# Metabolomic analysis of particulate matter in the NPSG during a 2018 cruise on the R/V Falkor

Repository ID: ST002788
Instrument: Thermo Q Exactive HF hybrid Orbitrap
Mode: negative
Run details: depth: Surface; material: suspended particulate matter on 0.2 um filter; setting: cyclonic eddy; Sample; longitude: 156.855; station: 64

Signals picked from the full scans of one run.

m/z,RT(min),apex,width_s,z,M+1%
124.051,7.89,1.7e5,14,-,-
261.729,7.89,1.7e5,11,-,-
178.815,7.91,6.2e5,23,-,-
60.967,7.91,6.1e5,14,-,-
60.870,7.91,4.7e5,7,-,-
158.844,7.91,2.4e5,31,-,-
157.086,7.91,1.0e5,27,-,-
261.742,7.91,9.9e4,15,-,-
335.172,7.91,9.2e4,36,-,-
241.108,7.91,9.0e4,35,-,-
176.817,7.92,3.7e5,22,-,-
95.024,7.92,1.9e5,9,-,-
83.049,7.92,1.4e5,27,-,-
162.066,7.92,1.2e5,27,-,-
257.103,7.94,1.3e5,5,-,-
158.007,7.94,8.0e4,15,-,-
96.911,7.96,4.7e5,9,-,-
94.913,7.96,4.7e5,10,-,-
213.784,7.96,2.7e5,16,-,-
163.062,7.96,2.6e5,10,-,-
114.019,7.96,1.3e5,20,-,-
165.019,7.96,1.1e5,18,-,-
92.024,7.97,3.7e5,9,-,-
134.035,7.97,3.5e5,13,-,-
121.051,7.97,3.4e5,5,-,-
136.051,7.97,3.2e5,11,-,-
148.051,7.97,2.9e5,10,-,-
110.035,7.97,2.2e5,8,-,-
122.035,7.97,2.0e5,29,-,-
147.067,7.97,2.0e5,10,-,-
93.008,7.97,1.9e5,12,-,-
211.786,7.97,1.7e5,11,-,-
144.056,7.97,1.5e5,14,-,-
289.070,7.97,1.3e5,10,-,-
199.860,7.97,1.1e5,8,-,-
104.024,7.97,8.7e4,9,-,-
180.812,7.99,3.2e5,18,-,-
135.970,7.99,1.9e5,34,-,-
215.781,7.99,1.8e5,14,-,-
227.354,7.99,1.8e5,31,-,-
199.805,7.99,1.0e5,9,-,-
113.060,7.99,9.8e4,28,-,-
347.172,7.99,9.7e4,5,-,-
145.050,8.00,5.9e5,70,-,-
131.035,8.00,4.5e5,6,-,-
65.013,8.00,4.2e5,10,-,-
107.043,8.00,3.4e5,6,-,-
133.051,8.00,3.2e5,11,-,-
61.017,8.00,3.2e5,8,-,-
130.040,8.00,3.1e5,17,-,-
107.024,8.00,2.8e5,9,-,-
66.009,8.00,2.1e5,13,-,-
186.078,8.00,1.8e5,11,-,-
61.027,8.00,1.7e5,19,-,-
177.869,8.00,1.4e5,27,-,-
125.035,8.00,1.4e5,12,-,-
172.062,8.00,1.3e5,12,-,-
121.040,8.00,1.3e5,11,-,-
90.009,8.00,1.2e5,16,-,-
99.019,8.00,1.1e5,10,-,-
119.024,8.00,1.1e5,10,-,-
188.057,8.00,1.0e5,9,-,-
134.894,8.03,1.5e5,31,-,-
171.831,8.05,1.8e5,31,-,-
218.896,8.05,1.2e5,8,-,-
61.009,8.05,1.1e5,30,-,-
166.036,8.05,1.1e5,17,-,-
152.947,8.05,7.8e4,8,-,-
61.036,8.06,1.7e5,16,-,-
150.950,8.06,1.5e5,24,-,-
201.858,8.06,1.3e5,17,-,-
61.037,8.06,1.2e5,5,-,-
199.097,8.08,1.2e5,14,-,-
291.145,8.08,1.1e5,37,-,-
263.114,8.08,7.6e4,8,-,-
222.784,8.09,5.4e5,23,-,-
376.867,8.09,2.1e5,30,-,-
74.961,8.09,1.2e5,38,-,-
375.870,8.09,9.5e4,13,-,-
138.066,8.09,7.5e4,10,-,-
132.056,8.11,5.8e5,9,-,-
374.869,8.11,2.0e5,22,-,-
356.858,8.11,1.8e5,17,-,-
229.108,8.11,1.4e5,20,-,-
250.796,8.11,7.9e4,14,-,-
60.869,8.12,3.1e5,17,-,-
156.872,8.12,1.8e5,27,-,-
358.856,8.12,1.5e5,31,-,-
136.876,8.14,2.0e5,42,-,-
193.071,8.14,9.4e4,22,-,-
209.934,8.14,9.0e4,35,-,-
154.875,8.15,1.4e5,27,-,-
357.859,8.17,7.2e4,7,-,-
169.833,8.19,3.2e5,28,-,-
227.358,8.19,8.7e4,12,-,-
298.889,8.19,7.5e4,15,-,-
111.044,8.19,7.4e4,18,-,-
94.956,8.21,4.9e5,50,-,-
108.936,8.21,2.6e5,52,-,-
167.836,8.21,2.5e5,30,-,-
155.001,8.21,1.6e5,39,-,-
268.762,8.21,1.2e5,17,-,-
124.051,8.21,1.0e5,20,-,-
206.075,8.21,9.5e4,22,-,-
307.140,8.21,8.6e4,14,-,-
252.793,8.21,8.4e4,12,-,-
166.933,8.21,8.1e4,12,-,-
257.939,8.23,2.1e5,8,-,-
212.940,8.23,1.8e5,18,-,-
61.002,8.24,2.1e5,10,-,-
110.933,8.24,1.0e5,39,-,-
314.709,8.24,8.6e4,15,-,-
125.899,8.24,7.3e4,31,-,-
296.891,8.24,7.1e4,13,-,-
208.934,8.26,6.1e5,30,-,-
175.839,8.26,4.2e5,23,-,-
336.899,8.26,1.2e5,21,-,-
71.013,8.26,1.1e5,12,-,-
60.974,8.26,1.0e5,10,-,-
248.054,8.26,7.5e4,29,-,-
316.707,8.26,7.3e4,14,-,-
210.931,8.28,2.5e5,30,-,-
286.912,8.29,2.2e5,27,-,-
172.957,8.29,1.1e5,29,-,-
288.909,8.29,9.2e4,22,-,-
214.937,8.31,2.2e5,13,-,-
138.874,8.31,2.0e5,44,-,-
80.964,8.31,2.0e5,12,-,-
311.912,8.31,1.4e5,21,-,-
95.957,8.32,8.2e4,35,-,-
158.870,8.32,7.6e4,25,-,-
189.040,8.34,7.3e4,44,-,-
93.960,8.35,1.8e5,44,-,-
186.882,8.35,1.5e5,46,-,-
226.809,8.35,1.3e5,27,-,-
227.355,8.35,1.1e5,27,-,-
224.812,8.37,1.5e5,23,-,-
258.921,8.38,3.1e5,35,-,-
60.870,8.38,2.3e5,5,-,-
95.024,8.38,1.1e5,15,-,-
270.759,8.38,1.1e5,21,-,-
329.923,8.38,1.0e5,28,-,-
61.036,8.38,9.5e4,19,-,-
212.862,8.38,8.8e4,28,-,-
330.919,8.40,4.0e5,39,1,28
314.906,8.40,2.8e5,29,-,-
188.879,8.40,2.2e5,43,-,-
214.859,8.40,9.6e4,28,-,-
140.871,8.40,9.4e4,24,-,-
257.925,8.40,9.1e4,32,-,-
138.859,8.40,7.9e4,32,-,-
312.909,8.41,5.2e5,30,-,-
142.916,8.41,4.4e5,13,-,-
232.925,8.41,2.1e5,24,-,-
276.932,8.41,1.2e5,20,-,-
228.806,8.41,7.5e4,18,-,-
60.983,8.43,4.3e5,17,-,-
129.018,8.43,1.4e5,29,-,-
60.957,8.43,1.1e5,13,-,-
222.815,8.43,9.2e4,26,-,-
257.103,8.44,7.1e4,39,-,-
313.909,8.46,1.5e5,34,-,-
90.009,8.49,1.1e5,22,-,-
234.931,8.49,9.5e4,22,-,-
190.877,8.49,8.9e4,28,-,-
172.062,8.49,8.6e4,28,-,-
191.056,8.49,7.5e4,36,-,-
168.916,8.50,1.8e5,43,-,-
118.040,8.50,1.7e5,7,-,-
206.846,8.50,1.4e5,56,-,-
190.816,8.50,1.2e5,27,-,-
188.819,8.52,9.8e4,11,-,-
254.939,8.52,7.9e4,33,-,-
144.056,8.52,7.5e4,24,-,-
60.870,8.54,1.7e5,10,-,-
143.034,8.54,7.7e4,34,-,-
196.801,8.55,2.0e5,46,-,-
187.097,8.55,1.9e5,41,-,-
170.913,8.55,1.6e5,44,-,-
61.027,8.55,1.1e5,19,-,-
136.862,8.58,4.4e5,51,-,-
158.846,8.58,4.1e5,5,-,-
346.872,8.58,2.0e5,5,-,-
96.921,8.58,1.9e5,84,-,-
348.870,8.58,1.7e5,5,-,-
208.843,8.58,1.0e5,41,-,-
144.991,8.58,8.9e4,22,-,-
69.008,8.60,7.3e4,22,-,-
198.954,8.61,4.5e5,62,-,-
204.848,8.61,1.0e5,34,-,-
244.083,8.63,1.8e5,17,-,-
252.942,8.63,1.7e5,48,1,27
121.040,8.63,7.2e4,20,-,-
61.017,8.66,2.6e5,6,-,-
197.958,8.66,1.3e5,27,-,-
131.035,8.67,2.3e5,23,-,-
108.019,8.67,8.3e4,14,-,-
133.051,8.69,1.6e5,15,-,-
110.035,8.69,1.3e5,9,-,-
61.017,8.69,1.3e5,7,-,-
147.067,8.69,1.1e5,20,-,-
192.806,8.69,1.1e5,46,-,-
88.003,8.69,9.8e4,61,-,-
105.045,8.69,9.3e4,10,-,-
130.040,8.71,2.5e5,12,-,-
134.035,8.71,2.2e5,9,-,-
121.051,8.71,1.9e5,8,-,-
66.009,8.71,1.4e5,19,-,-
160.051,8.71,7.8e4,22,-,-
194.803,8.72,2.3e5,50,-,-
60.983,8.72,2.1e5,12,-,-
97.972,8.72,9.2e4,46,-,-
246.057,8.74,1.6e5,65,-,-
128.899,8.75,4.3e5,49,-,-
217.048,8.75,3.1e5,20,-,-
60.983,8.75,1.6e5,8,-,-
289.070,8.75,1.5e5,26,-,-
123.901,8.77,1.4e5,12,-,-
219.045,8.77,1.0e5,23,-,-
60.870,8.84,9.0e4,7,-,-
114.919,8.86,6.3e5,53,1,8
113.923,8.86,2.9e5,48,-,-
111.926,8.89,4.2e5,48,-,-
112.998,8.91,1.6e5,67,-,-
61.001,8.95,1.0e5,21,-,-
74.939,8.97,4.9e5,17,-,-
60.983,8.98,9.3e4,15,-,-
112.984,9.00,2.7e5,28,-,-
123.901,9.00,2.6e5,28,-,-
125.899,9.03,1.1e5,20,-,-
263.114,9.03,9.4e4,28,-,-
126.903,9.12,4.4e5,10,-,-
123.948,9.14,5.9e5,17,-,-
134.035,9.14,1.3e5,6,-,-
66.009,9.14,1.3e5,6,-,-
65.997,9.14,1.0e5,5,-,-
133.051,9.14,7.5e4,11,-,-
286.107,9.20,8.2e4,11,-,-
167.020,9.20,7.9e4,16,-,-
178.949,9.21,1.3e5,38,-,-
215.032,9.21,8.5e4,43,-,-
518.988,9.21,7.6e4,22,-,-
597.495,9.25,2.6e5,21,1,59
305.977,9.25,2.1e5,25,-,-
487.494,9.25,1.3e5,21,-,-
787.001,9.25,8.7e4,17,-,-
123.948,9.26,6.7e5,21,-,-
106.922,9.26,4.3e5,13,-,-
87.008,9.26,2.5e5,6,-,-
785.004,9.26,1.7e5,17,-,-
411.983,9.26,1.7e5,24,-,-
732.000,9.26,1.0e5,7,-,-
438.485,9.26,9.9e4,18,-,-
496.994,9.26,8.5e4,17,-,-
782.341,9.26,7.1e4,15,-,-
125.945,9.28,6.4e5,35,-,-
331.480,9.28,3.1e5,20,-,-
358.980,9.28,2.3e5,26,-,-
838.672,9.28,2.2e5,14,1,18
517.990,9.28,2.2e5,18,-,-
622.998,9.28,2.1e5,23,-,-
624.995,9.28,2.1e5,17,-,-
836.676,9.28,2.0e5,14,3,97
490.490,9.28,2.0e5,22,-,-
491.488,9.28,1.8e5,17,-,-
621.999,9.28,1.8e5,22,-,-
408.988,9.28,1.7e5,18,-,-
410.985,9.28,1.6e5,20,-,-
384.483,9.28,1.6e5,18,-,-
488.493,9.28,1.5e5,23,-,-
569.995,9.28,1.4e5,19,-,-
435.489,9.28,1.4e5,21,-,-
570.993,9.28,1.3e5,17,-,-
514.994,9.28,1.2e5,23,3,51
63.991,9.28,1.1e5,79,-,-
513.996,9.28,1.1e5,24,-,-
659.998,9.28,1.1e5,9,-,-
176.952,9.28,1.1e5,32,-,-
802.671,9.28,1.0e5,6,-,-
802.007,9.28,9.9e4,7,-,-
783.672,9.28,9.2e4,13,3,152
541.496,9.28,9.0e4,17,-,-
834.679,9.28,8.6e4,17,3,139
516.658,9.28,8.3e4,15,-,-
678.332,9.28,7.5e4,15,-,-
642.996,9.28,7.3e4,13,-,-
838.339,9.28,7.2e4,5,-,-
356.983,9.29,5.5e5,24,-,-
250.976,9.29,4.2e5,31,-,-
836.010,9.29,3.1e5,16,-,-
327.486,9.29,2.7e5,23,-,-
460.993,9.29,2.7e5,28,-,-
596.497,9.29,2.3e5,22,-,-
595.498,9.29,1.9e5,21,-,-
499.657,9.29,1.7e5,12,-,-
783.007,9.29,1.5e5,17,-,-
252.974,9.29,1.4e5,32,-,-
568.996,9.29,1.4e5,10,-,-
542.495,9.29,1.1e5,22,-,-
500.988,9.29,1.1e5,13,-,-
641.664,9.29,9.3e4,8,-,-
62.984,9.29,7.4e4,45,-,-
640.333,9.29,7.3e4,13,-,-
329.483,9.31,6.7e5,23,-,-
301.983,9.31,6.3e5,28,-,-
330.482,9.31,5.9e5,22,-,-
328.485,9.31,5.4e5,23,-,-
303.980,9.31,5.3e5,27,-,-
462.990,9.31,4.8e5,24,-,-
108.919,9.31,4.7e5,27,-,-
355.985,9.31,4.6e5,21,-,-
246.982,9.31,3.8e5,30,-,-
464.987,9.31,3.1e5,25,1,39
694.668,9.31,3.1e5,12,-,-
199.970,9.31,3.1e5,30,-,-
357.982,9.31,2.9e5,23,-,-
299.986,9.31,2.8e5,30,-,-
623.997,9.31,2.5e5,21,-,-
463.988,9.31,2.5e5,22,-,-
695.333,9.31,2.5e5,16,-,-
694.002,9.31,2.4e5,15,1,19
489.492,9.31,2.3e5,18,-,-
461.991,9.31,2.2e5,20,-,-
693.336,9.31,1.9e5,11,-,-
696.665,9.31,1.9e5,7,-,-
353.988,9.31,1.9e5,23,-,-
382.486,9.31,1.8e5,23,-,-
436.488,9.31,1.7e5,21,-,-
625.994,9.31,1.7e5,16,-,-
332.479,9.31,1.6e5,22,-,-
381.488,9.31,1.6e5,17,-,-
498.326,9.31,1.5e5,16,-,-
437.487,9.31,1.4e5,19,-,-
302.981,9.31,1.3e5,21,-,-
500.322,9.31,1.2e5,14,-,-
834.013,9.31,1.1e5,16,-,-
326.487,9.31,1.1e5,10,-,-
544.492,9.31,1.1e5,12,-,-
352.989,9.31,1.1e5,22,-,-
434.491,9.31,1.1e5,12,-,-
659.332,9.31,1.0e5,14,-,-
678.997,9.31,9.7e4,16,-,-
801.340,9.31,9.6e4,11,-,-
621.001,9.31,9.2e4,20,-,-
677.665,9.31,9.0e4,5,-,-
676.335,9.31,8.7e4,11,-,-
800.674,9.31,7.8e4,11,-,-
675.003,9.31,7.7e4,15,-,-
106.922,9.32,5.0e5,13,-,-
248.979,9.32,4.7e5,21,-,-
409.986,9.32,3.2e5,24,-,-
383.485,9.32,2.6e5,18,-,-
407.989,9.32,2.4e5,24,-,-
516.992,9.32,1.7e5,17,-,-
110.916,9.32,1.5e5,28,-,-
497.660,9.32,1.3e5,15,-,-
146.966,9.32,1.2e5,27,-,-
697.996,9.32,1.1e5,15,-,-
658.667,9.32,1.1e5,14,-,-
380.489,9.32,9.5e4,17,-,-
385.482,9.32,8.9e4,17,-,-
640.999,9.32,8.5e4,16,-,-
275.481,9.32,8.1e4,9,-,-
642.330,9.32,7.7e4,11,-,-
731.002,9.32,7.6e4,16,-,-
232.925,9.32,7.6e4,6,-,-
658.001,9.32,7.5e4,17,-,-
660.663,9.32,7.5e4,10,-,-
551.994,9.32,7.1e4,13,-,-
237.003,9.35,8.3e4,5,-,-
182.002,9.35,8.2e4,6,-,-
91.966,9.37,2.9e5,28,-,-
128.998,9.37,2.9e5,5,-,-
498.991,9.37,1.9e5,16,-,-
594.500,9.37,1.3e5,6,-,-
692.671,9.37,1.2e5,13,-,-
183.999,9.37,1.1e5,5,-,-
492.487,9.37,9.9e4,17,-,-
782.007,9.37,8.5e4,7,-,-
276.479,9.37,7.9e4,14,-,-
571.992,9.37,7.8e4,17,-,-
349.997,9.37,7.3e4,5,-,-
819.673,9.37,7.2e4,16,-,-
197.807,9.38,6.1e5,5,-,-
195.810,9.38,4.4e5,6,-,-
838.007,9.38,3.9e5,17,1,47
164.835,9.38,3.9e5,6,-,-
127.942,9.38,2.1e5,31,-,-
839.338,9.38,1.5e5,16,-,-
543.493,9.38,1.3e5,19,-,-
697.331,9.38,1.2e5,17,-,-
730.003,9.38,9.7e4,14,-,-
840.670,9.38,9.3e4,17,3,93
354.986,9.40,4.8e5,28,-,-
515.993,9.40,2.2e5,22,-,-
786.003,9.40,1.0e5,15,-,-
599.492,9.41,1.3e5,22,-,-
545.490,9.41,7.1e4,18,-,-
677.000,9.43,1.1e5,20,-,-
150.860,9.44,1.1e5,23,-,-
